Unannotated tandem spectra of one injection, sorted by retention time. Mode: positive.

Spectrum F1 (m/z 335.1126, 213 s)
150.0602;16 / 159.0912;42 /
176.0553;81 / 187.0921;100 /
214.0700;58 / 244.1021;58 /
255.1591;68 / 256.0103;57 /
289.1041;52 / 289.8072;51 /
295.0261;67 / 300.0045;76 /
313.8897;78

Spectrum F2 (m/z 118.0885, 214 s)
116.9707;8 / 117.9645;16 /
118.0886;100 / 118.1217;13

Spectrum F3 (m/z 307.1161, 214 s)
115.0797;31 / 126.0393;27 /
128.0561;35 / 129.0503;25 /
167.0775;35 / 172.0466;100 /
177.0752;24 / 189.0568;29 /
190.9365;26 / 200.7690;49 /
212.8811;43 / 236.8692;21 /
246.0990;22 / 263.1251;48 /
276.9580;26 / 303.8766;26 /
305.1547;25 / 307.1118;98

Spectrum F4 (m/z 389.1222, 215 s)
161.1399;28 / 193.1019;23 /
199.8647;31 / 257.0862;18 /
258.0898;22 / 292.9309;28 /
311.1020;35 / 311.1426;100 /
312.1321;15 / 312.9140;25 /
313.1358;24 / 316.8369;6 /
345.1205;23 / 347.2757;17 /
347.9344;30 / 357.0846;34 /
369.9583;30 / 387.1904;15

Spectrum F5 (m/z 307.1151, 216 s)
111.0972;41 / 129.0589;33 /
145.0849;35 / 171.9370;27 /
172.0407;100 / 173.0429;26 /
189.0680;41 / 215.0138;28 /
215.0461;43 / 251.1962;39 /
261.0801;29 / 263.1519;26 /
289.0986;51 / 305.0757;29 /
305.1324;16

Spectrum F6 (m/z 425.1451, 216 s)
120.0829;6 / 142.0414;6 /
148.0610;5 / 160.0443;100 /
161.9674;7 / 200.0352;5 /
203.0830;7 / 209.0135;5 /
217.0584;7 / 220.0399;14 /
220.1000;6 / 221.0400;6 /
234.1178;7 / 258.9359;6 /
266.1001;24 / 335.1016;18 /
367.1281;8 / 405.3850;8

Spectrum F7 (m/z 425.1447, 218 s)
114.0351;4 / 148.0771;4 /
160.0428;100 / 161.0451;9 /
176.0710;14 / 177.0723;7 /
203.0872;6 / 217.0689;22 /
220.0415;12 / 266.1005;18 /
290.0738;4 / 317.0938;8 /
335.1060;21 / 336.1055;5 /
337.0956;5 / 425.1385;79

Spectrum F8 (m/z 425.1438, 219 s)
114.0373;6 / 160.0437;100 /
161.0486;12 / 176.0686;5 /
217.0648;13 / 220.0424;6 /
266.1018;18 / 267.1012;4 /
317.0929;4 / 335.1058;23 /
336.1141;5

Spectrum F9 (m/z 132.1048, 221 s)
84.9461;8 / 86.0978;24 /
89.9385;11 / 113.9621;13 /
115.9617;17 / 124.9645;7 /
132.1035;100

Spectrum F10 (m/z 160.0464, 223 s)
102.0973;1 / 113.9640;2 /
114.0379;34 / 115.0268;2 /
115.0551;2 / 115.9684;2 /
117.9374;2 / 119.9560;1 /
128.9545;2 / 142.0063;2 /
146.9620;4 / 160.0435;100

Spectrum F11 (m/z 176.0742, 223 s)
91.0549;3 / 96.9588;3 /
98.0177;3 / 98.9490;1 /
107.9545;2 / 113.9650;3 /
117.9374;5 / 120.9648;2 /
128.9520;11 / 135.9520;3 /
146.9634;6 / 148.9787;2 /
158.9596;13 / 159.1432;3 /
159.9682;2 / 176.0710;100

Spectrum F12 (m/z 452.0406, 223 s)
118.0867;40 / 158.9570;25 /
160.0466;57 / 176.0675;56 /
189.9835;24 / 230.0167;29 /
248.0011;26 / 259.9665;90 /
275.9923;25 / 277.9766;100 /
294.0066;51 / 335.1043;38 /
344.0327;24 / 376.0236;30 /
388.0179;67 / 390.0314;67 /
391.0323;47 / 419.9998;30

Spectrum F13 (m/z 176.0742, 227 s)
89.9391;17 / 90.9464;21 /
91.0583;18 / 117.9348;14 /
123.9433;16 / 125.9613;30 /
128.9454;19 / 132.9609;13 /
139.1107;22 / 146.9648;29 /
151.9379;17 / 151.9615;14 /
153.9659;19 / 156.9621;19 /
158.9140;17 / 158.9618;100 /
159.0815;22 / 176.0721;70

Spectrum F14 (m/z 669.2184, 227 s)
160.0450;100 / 160.0732;15 /
175.0568;13 / 177.0674;13 /
289.0959;11 / 319.2049;14 /
326.1320;13 / 335.1054;16 /
353.0522;12 / 355.0823;10 /
412.9174;12 / 454.9914;12 /
549.8054;15 / 568.6877;12 /
622.0231;55 / 652.8770;23 /
657.5166;12 / 667.1040;11

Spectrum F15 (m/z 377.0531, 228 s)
193.0938;48 / 217.8820;43 /
234.0384;38 / 245.0996;44 /
261.0209;28 / 284.1832;44 /
297.0834;100 / 298.0881;46 /
315.0941;43 / 330.9005;25 /
355.0725;33 / 357.2050;39

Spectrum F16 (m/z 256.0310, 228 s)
115.8936;39 / 116.9781;45 /
128.9509;97 / 137.1015;53 /
149.1154;43 / 174.0137;56 /
175.0119;57 / 181.0622;91 /
186.0123;42 / 201.9199;46 /
215.0325;42 / 224.0351;39 /
226.0824;100 / 231.9447;44 /
243.0117;83 / 245.0907;73 /
246.1001;43 / 251.9059;39

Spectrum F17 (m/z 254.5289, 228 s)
113.9636;90 / 118.9640;27 /
131.9769;65 / 135.1194;30 /
149.9843;22 / 171.9731;25 /
179.0595;24 / 179.1150;23 /
180.0605;30 / 181.0664;43 /
190.0687;30 / 197.0048;33 /
203.0903;25 / 225.0042;25 /
227.0819;23 / 234.0045;26 /
244.0940;100 / 245.0992;66

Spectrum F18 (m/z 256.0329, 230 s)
89.9441;83 / 154.9453;56 /
175.1039;83 / 181.0687;49 /
183.0204;69 / 201.9223;79 /
203.0816;69 / 213.9263;51 /
214.9228;76 / 223.8954;76 /
228.0980;100 / 233.9005;69 /
236.9323;52 / 240.0105;50 /
243.8913;46 / 244.0825;82 /
251.9137;61 / 253.0166;97

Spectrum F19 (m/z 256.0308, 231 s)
151.9903;63 / 180.0556;20 /
181.0695;82 / 194.8680;79 /
195.9088;80 / 200.8663;30 /
202.0799;75 / 213.9160;77 /
217.1062;100 / 231.9027;80 /
237.1042;99 / 237.1535;78 /
237.2472;80 / 248.0770;49 /
251.9069;72

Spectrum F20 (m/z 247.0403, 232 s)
101.0659;29 / 123.0743;38 /
168.0000;54 / 178.8470;14 /
193.1153;31 / 207.8733;37 /
224.0250;81 / 228.1021;35 /
228.2284;37 / 231.0773;23 /
233.0362;100 / 235.9303;10 /
243.0143;49 / 245.0486;49

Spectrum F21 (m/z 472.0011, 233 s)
123.1202;13 / 198.9738;19 /
202.0779;14 / 226.0780;14 /
255.0905;13 / 272.0846;16 /
316.0265;17 / 324.2134;26 /
343.0172;14 / 355.0687;25 /
371.2211;16 / 392.0257;18 /
393.0403;23 / 440.4724;31 /
454.9858;15 / 469.1782;14 /
469.7856;13 / 471.9982;100

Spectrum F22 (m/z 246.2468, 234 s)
165.0271;6 / 166.0324;5 /
177.0018;5 / 179.0138;6 /
181.0657;4 / 181.9019;4 /
186.0018;7 / 206.0160;18 /
211.1133;5 / 215.0254;7 /
215.0774;5 / 216.0831;4 /
224.0367;8 / 229.2350;5 /
233.0334;16 / 233.8074;5 /
243.0201;5 / 246.2431;100

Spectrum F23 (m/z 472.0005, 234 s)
125.0642;48 / 161.0987;64 /
181.0591;39 / 228.1049;56 /
228.9990;37 / 242.0671;40 /
246.1035;98 / 255.0865;41 /
257.0936;39 / 271.0785;45 /
273.1002;100 / 274.0995;66 /
307.0537;40 / 349.1802;38 /
392.0362;69 / 438.2084;41 /
444.0094;97 / 470.0010;41

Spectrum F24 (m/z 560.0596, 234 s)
178.0827;6 / 197.0611;7 /
206.0702;6 / 227.0803;7 /
256.0805;9 / 257.0870;8 /
261.0221;19 / 271.0910;9 /
273.0902;37 / 274.0963;18 /
347.0317;11 / 351.0179;7 /
355.0583;100 / 356.0703;16 /
363.0513;9 / 382.0162;9 /
391.0222;13 / 426.9917;7

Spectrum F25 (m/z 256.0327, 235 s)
129.9548;46 / 131.9724;67 /
146.9606;64 / 150.9530;33 /
157.1284;35 / 166.0092;41 /
175.0326;35 / 181.0650;59 /
183.0192;72 / 190.0172;49 /
199.0534;34 / 202.0770;42 /
227.0793;36 / 236.0338;38 /
236.8760;34 / 244.0879;89 /
245.0177;36 / 245.0925;100

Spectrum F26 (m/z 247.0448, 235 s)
116.9768;17 / 118.9650;13 /
119.9278;8 / 142.0090;17 /
146.9484;7 / 158.9961;20 /
165.1238;5 / 175.0472;18 /
183.0257;12 / 190.9902;12 /
196.9720;17 / 197.0571;25 /
215.0263;11 / 215.0859;10 /
224.0277;100 / 224.1810;15 /
226.0733;6 / 233.0349;27

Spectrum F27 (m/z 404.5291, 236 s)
140.1485;28 / 181.0698;50 /
201.9196;27 / 245.0918;39 /
257.0940;48 / 261.0241;69 /
271.0015;31 / 273.0920;65 /
274.0984;71 / 345.0174;52 /
354.0545;39 / 355.0645;85 /
366.7090;27 / 377.0221;35 /
383.0214;64 / 391.0261;100 /
392.0307;36 / 394.0283;29

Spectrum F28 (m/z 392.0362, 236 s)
170.0856;30 / 181.0704;48 /
202.0864;30 / 234.0665;41 /
243.0750;44 / 245.0952;54 /
261.0185;57 / 272.0812;58 /
273.0883;61 / 341.7319;30 /
347.0228;35 / 351.0038;47 /
351.0359;47 / 355.0633;100 /
356.0888;33 / 363.0364;34 /
378.0104;53 / 383.0489;28

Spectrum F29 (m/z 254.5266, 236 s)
113.9653;22 / 125.1373;33 /
128.9496;22 / 131.9761;58 /
146.9615;22 / 181.0721;16 /
185.0264;24 / 202.0816;28 /
203.0370;47 / 226.0686;28 /
231.0773;33 / 231.9072;16 /
233.0354;21 / 233.9030;25 /
243.0188;39 / 244.0884;100 /
245.0230;36 / 245.0976;40

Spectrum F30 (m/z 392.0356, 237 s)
139.0754;29 / 215.0815;30 /
227.0864;32 / 245.0883;29 /
261.0245;21 / 264.0124;25 /
271.0670;27 / 273.0916;100 /
274.0912;43 / 303.0680;28 /
331.0223;30 / 355.0626;65 /
356.0633;21 / 363.0326;27 /
367.0793;22 / 379.9557;27 /
381.0370;21 / 384.0087;28

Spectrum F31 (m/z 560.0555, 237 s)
197.0527;11 / 211.0203;9 /
261.0237;41 / 261.0976;12 /
273.0947;26 / 317.0444;11 /
331.0068;9 / 345.0226;18 /
349.0193;10 / 355.0626;100 /
357.0624;13 / 382.0200;17 /
399.0268;11 / 408.9833;11 /
417.0055;10 / 440.9449;11 /
444.9999;10 / 552.9926;11

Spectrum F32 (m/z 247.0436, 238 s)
119.9206;28 / 176.9635;16 /
177.0058;23 / 180.0604;24 /
181.0672;31 / 184.0307;27 /
215.0175;22 / 215.1293;10 /
224.0265;100 / 233.0190;34 /
245.0364;20 / 245.1028;29

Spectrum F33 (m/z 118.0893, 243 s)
100.9522;12 / 118.0863;100

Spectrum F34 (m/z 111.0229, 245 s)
79.0189;42 / 82.0210;33 /
88.0057;17 / 88.0274;13 /
89.0063;43 / 90.9346;6 /
97.0091;100 / 97.0311;35 /
99.0136;50 / 100.0166;39 /
100.0314;31 / 101.0085;21 /
109.0128;42 / 109.0591;4

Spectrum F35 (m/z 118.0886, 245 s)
106.5211;33 / 118.0858;100

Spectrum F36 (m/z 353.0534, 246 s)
104.0769;34 / 152.9715;37 /
216.9811;32 / 227.0174;26 /
244.0969;28 / 255.0859;40 /
261.0185;34 / 271.0804;85 /
271.7891;45 / 273.0958;31 /
309.1246;100 / 319.0382;26 /
325.2500;32 / 328.8618;29 /
330.8126;41 / 331.8350;41 /
348.2491;29 / 350.8154;25

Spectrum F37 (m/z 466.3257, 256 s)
184.0683;12 / 190.1686;14 /
196.9482;13 / 209.1244;15 /
213.1653;17 / 241.1520;15 /
249.1694;15 / 274.1633;15 /
319.2374;19 / 337.2474;19 /
403.7593;12 / 412.2857;100 /
413.2857;41 / 414.2869;14 /
430.2952;48 / 431.2934;20 /
448.3154;16 / 449.3116;15

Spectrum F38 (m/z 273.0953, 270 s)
102.0884;1 / 163.1106;1 /
184.9583;1 / 202.0839;1 /
205.0595;2 / 211.0627;1 /
216.0905;1 / 218.0741;1 /
226.0771;2 / 227.0868;2 /
228.0863;1 / 230.0721;1 /
243.2711;1 / 255.0781;6 /
258.0632;2 / 259.0675;1 /
271.0703;1 / 273.0917;100

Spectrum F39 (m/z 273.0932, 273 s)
156.9847;9 / 164.0617;15 /
199.1513;11 / 204.8822;5 /
226.8977;12 / 231.9038;10 /
237.1500;9 / 254.2425;11 /
254.9198;14 / 255.0656;12 /
256.2606;11 / 258.9652;7 /
271.0755;8 / 273.0916;100

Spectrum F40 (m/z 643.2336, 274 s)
160.0389;8 / 175.0642;7 /
176.0696;20 / 177.0713;7 /
196.8734;6 / 217.0659;10 /
240.0687;8 / 309.1281;100 /
310.1273;9 / 311.1245;9 /
417.7561;7 / 419.1811;6 /
440.8748;9 / 465.7498;8 /
485.2154;6 / 565.7332;6 /
622.0118;9 / 640.9194;13

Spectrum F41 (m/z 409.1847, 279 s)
160.0430;60 / 176.0723;33 /
217.0627;42 / 221.0524;13 /
236.0392;17 / 250.1333;13 /
256.0749;14 / 274.9470;12 /
275.1176;13 / 276.1123;15 /
277.1455;13 / 335.1103;51 /
365.8164;12 / 372.8088;12 /
384.9897;17 / 397.9939;13 /
398.2977;11 / 409.1795;100

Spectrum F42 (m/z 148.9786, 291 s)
98.9598;19 / 116.9678;19 /
126.9734;21 / 148.9785;100

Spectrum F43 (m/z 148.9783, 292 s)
112.9547;36 / 130.9672;100 /
131.0508;36

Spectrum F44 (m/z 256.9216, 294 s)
134.9773;27 / 156.8889;14 /
187.8749;26 / 193.1197;22 /
193.8711;19 / 197.0063;28 /
201.1794;18 / 202.8638;10 /
208.8248;10 / 215.8911;31 /
225.8810;13 / 228.9021;19 /
231.9129;17 / 231.9321;23 /
233.8971;100 / 235.8938;33 /
251.8918;20 / 251.9181;28

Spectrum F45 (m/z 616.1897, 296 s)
154.0837;30 / 189.0497;22 /
306.8682;35 / 448.6967;20 /
460.9933;27 / 482.0366;20 /
483.1417;21 / 483.9526;19 /
496.1303;19 / 497.1526;34 /
498.1445;60 / 499.1345;20 /
500.1652;19 / 502.4886;21 /
557.1620;100 / 558.1461;47 /
596.8256;21 / 598.3983;21

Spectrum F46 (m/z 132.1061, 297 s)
86.0972;82 / 88.0028;14 /
101.0113;100 / 115.9633;65 /
117.9574;14

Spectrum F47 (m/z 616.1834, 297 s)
206.8075;11 / 226.9832;11 /
273.0720;10 / 305.0386;8 /
472.7166;8 / 496.1770;14 /
497.1421;29 / 498.1502;59 /
499.1215;13 / 519.6525;10 /
528.1459;13 / 550.4427;9 /
557.1611;55 / 558.1614;21 /
558.1880;19 / 593.7674;8 /
604.2581;11 / 616.1796;100

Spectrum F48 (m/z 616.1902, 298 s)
101.0892;14 / 131.0628;15 /
144.9865;17 / 300.8109;14 /
333.8160;11 / 421.3472;15 /
469.1125;19 / 482.1062;16 /
482.1402;13 / 485.1478;13 /
497.1433;20 / 498.1506;100 /
498.2614;11 / 499.1508;16 /
552.8318;14 / 557.1556;56 /
558.1644;19 / 614.1899;25

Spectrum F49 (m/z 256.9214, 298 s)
115.9670;11 / 175.8568;15 /
189.8660;10 / 210.9226;14 /
215.9452;17 / 216.1098;9 /
223.0853;9 / 223.8922;6 /
225.8898;24 / 230.8802;11 /
233.8997;100 / 234.9009;16 /
246.3065;9 / 246.9086;16 /
249.8587;11 / 251.8920;10 /
252.9179;10 / 253.8913;24

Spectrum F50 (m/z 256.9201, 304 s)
123.1160;11 / 127.1158;17 /
128.9527;16 / 133.9811;14 /
189.8641;16 / 202.8735;15 /
213.8921;9 / 215.8943;40 /
217.8902;28 / 228.8936;8 /
230.8868;11 / 233.9011;100 /
234.9016;23 / 234.9462;9 /
235.8602;8 / 251.9100;52 /
252.9184;8 / 253.9062;11

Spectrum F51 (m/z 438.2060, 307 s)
115.9680;78 / 135.0845;65 /
163.9539;29 / 211.1385;53 /
252.0021;78 / 326.1735;100 /
332.8222;92 / 378.2255;63 /
381.4414;58

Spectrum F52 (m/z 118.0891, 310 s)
115.9637;18 / 118.0867;100

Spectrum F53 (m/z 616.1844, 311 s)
224.9845;22 / 325.7101;14 /
336.8824;12 / 467.2305;13 /
472.1497;12 / 482.1038;19 /
496.1462;14 / 498.1560;30 /
550.6468;12 / 555.1536;12 /
557.1616;39 / 568.9966;13 /
572.1690;24 / 573.1311;22 /
586.1281;17 / 587.1273;13 /
614.1628;57 / 616.1761;100

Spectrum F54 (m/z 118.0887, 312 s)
99.0344;23 / 115.9648;12 /
118.0869;100

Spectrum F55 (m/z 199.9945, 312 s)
90.9463;20 / 115.1399;8 /
125.9464;17 / 128.9471;18 /
130.9404;15 / 131.0846;16 /
135.9667;10 / 140.9988;7 /
153.9575;11 / 156.9931;14 /
158.9629;100 / 159.9466;33 /
176.9715;60 / 177.0051;28 /
177.1630;11

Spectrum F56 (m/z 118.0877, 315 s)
117.9470;16 / 118.0602;4 /
118.0900;100

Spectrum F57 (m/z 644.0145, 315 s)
151.9429;10 / 176.9523;13 /
179.0934;13 / 184.0669;13 /
299.9653;18 / 334.8112;21 /
363.8500;9 / 373.7135;9 /
480.8071;14 / 537.7499;25 /
547.6595;12 / 587.0043;18 /
587.5571;13 / 591.2803;19 /
592.8665;12 / 596.6194;11 /
598.6855;17 / 644.0100;100

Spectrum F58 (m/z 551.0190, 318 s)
133.9728;46 / 201.0374;24 /
256.9006;35 / 286.9180;38 /
291.9276;23 / 295.8954;26 /
345.7813;28 / 382.7302;29 /
427.6642;23 / 458.8905;27 /
483.6882;46 / 492.7173;30 /
493.9022;25 / 524.1614;45 /
527.9844;100 / 528.4921;37 /
528.9846;42 / 540.6233;42

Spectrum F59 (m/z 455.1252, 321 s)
87.0266;19 / 123.0282;12 /
160.0425;100 / 202.0325;15 /
202.1053;13 / 220.9876;16 /
238.0451;11 / 241.0310;14 /
287.7989;17 / 289.0932;14 /
318.7891;12 / 320.0853;13 /
328.8818;15 / 370.0948;11 /
409.7981;11 / 416.0980;66 /
417.0887;15 / 418.1101;11

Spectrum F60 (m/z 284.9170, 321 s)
167.1111;44 / 174.8646;38 /
184.8800;26 / 199.9066;30 /
249.1865;31 / 252.7680;12 /
260.8877;27 / 261.8943;100 /
268.2026;35 / 279.9130;18 /
281.9029;21

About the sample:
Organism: Homo sapiens
Instrument: maXis
Study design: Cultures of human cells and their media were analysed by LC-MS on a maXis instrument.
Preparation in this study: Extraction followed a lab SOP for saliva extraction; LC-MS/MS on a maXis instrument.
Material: cell culture
Method: maXis
Study: Human cell cultures
Repository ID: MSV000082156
